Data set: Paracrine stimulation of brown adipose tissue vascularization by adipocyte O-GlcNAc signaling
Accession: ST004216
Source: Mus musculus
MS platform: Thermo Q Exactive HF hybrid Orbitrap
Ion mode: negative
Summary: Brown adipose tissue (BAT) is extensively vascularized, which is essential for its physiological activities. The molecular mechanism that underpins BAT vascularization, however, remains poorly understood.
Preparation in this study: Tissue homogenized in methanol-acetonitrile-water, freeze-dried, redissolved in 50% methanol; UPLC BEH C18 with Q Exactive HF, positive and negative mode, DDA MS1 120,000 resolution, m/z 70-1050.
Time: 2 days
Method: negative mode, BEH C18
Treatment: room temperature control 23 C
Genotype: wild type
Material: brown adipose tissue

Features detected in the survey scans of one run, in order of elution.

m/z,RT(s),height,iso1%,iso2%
308.2229,517,2.7e4,-,-
354.2286,517,2.1e4,-,-
344.1997,517,1.6e4,-,-
240.9286,517,1.5e4,-,-
431.2024,517,1.5e4,-,-
393.1812,517,1.4e4,-,-
374.2548,517,1.3e4,-,-
309.1682,518,2.1e5,13,-
326.1584,518,1.8e5,14,-
377.1556,518,4.5e4,-,-
299.1393,518,3.4e4,-,-
445.1430,518,2.1e4,-,-
338.2337,518,1.5e4,-,-
360.2562,518,2.2e4,-,-
306.2204,518,1.7e4,-,-
360.2310,518,1.6e4,-,-
151.0262,518,1.2e4,-,-
580.3260,519,3.3e4,30,-
177.1649,519,2.7e4,-,-
492.2727,519,2.4e4,24,-
350.2279,519,1.7e4,-,-
356.2441,520,5.0e4,-,-
346.2154,520,2.7e4,-,-
346.9115,520,2.3e4,-,-
247.1701,520,8.3e4,20,-
348.2311,520,3.5e4,-,-
424.9277,520,2.6e4,-,-
280.9209,520,1.3e4,-,-
373.9304,520,1.3e4,-,-
375.2500,520,1.2e4,-,-
358.2598,521,8.1e4,18,-
385.2163,521,2.2e4,-,-
387.2863,521,2.0e4,-,-
318.9165,521,1.8e4,-,-
360.2755,521,2.2e5,19,-
324.2180,521,1.2e5,18,-
350.2467,521,1.1e5,20,30
370.2235,521,5.8e4,18,-
360.1947,521,4.9e4,-,-
377.2656,521,4.1e4,-,-
306.9189,521,3.1e4,-,-
340.2492,521,2.8e4,-,-
330.2204,521,2.1e4,-,-
362.1917,521,1.8e4,-,-
238.9315,522,3.5e4,-,-
315.1964,522,2.4e4,-,-
387.2133,522,1.8e4,-,-
414.8988,522,1.3e4,-,-
428.3016,522,1.1e4,-,-
197.9632,523,3.3e4,-,-
210.9367,523,2.0e4,-,-
265.9504,523,1.4e4,-,-
269.2120,523,1.8e5,16,-
337.2383,523,9.6e4,20,-
312.2543,523,3.9e4,-,-
501.2997,524,1.5e5,23,-
383.2413,524,2.9e4,-,-
344.1997,524,2.2e4,-,-
354.2286,524,1.4e4,-,-
369.2646,524,1.2e4,-,-
256.2281,525,2.3e5,14,-
341.2058,525,2.6e4,-,-
392.2029,525,2.2e4,-,-
353.1967,525,1.6e4,-,-
372.2390,525,1.5e4,-,-
402.1897,525,1.7e5,18,-
453.1867,525,1.1e5,25,-
375.1708,525,6.5e4,22,34
353.1888,525,6.0e4,-,-
79.3044,525,5.2e4,-,-
521.1737,525,4.1e4,-,-
299.2015,525,3.4e4,-,-
361.2191,525,3.2e4,-,-
443.1581,525,2.2e4,-,-
339.2151,525,1.8e4,-,-
355.1859,525,1.8e4,-,-
309.1528,526,7.8e4,22,-
361.1996,526,3.7e4,-,-
424.2468,526,2.1e4,-,-
429.1869,526,1.6e4,-,-
378.1898,526,1.2e4,-,-
405.0681,527,1.8e4,-,-
501.1337,527,1.5e5,33,6
459.2021,527,3.8e4,26,-
384.9352,527,2.6e4,-,-
449.1733,527,2.6e4,-,-
299.1595,527,2.0e4,-,-
330.2203,527,1.8e4,-,-
352.2430,528,2.2e4,-,-
564.1303,528,1.3e4,-,-
344.2613,528,1.3e4,-,-
248.9603,528,1.4e5,-,-
316.9478,528,7.8e4,-,-
300.2001,528,3.8e4,-,-
362.2719,528,1.6e4,-,-
368.1876,528,1.5e4,-,-
254.9885,528,1.4e4,-,-
334.2598,528,1.2e4,-,-
345.1682,529,5.8e4,20,-
352.1740,530,2.0e5,19,-
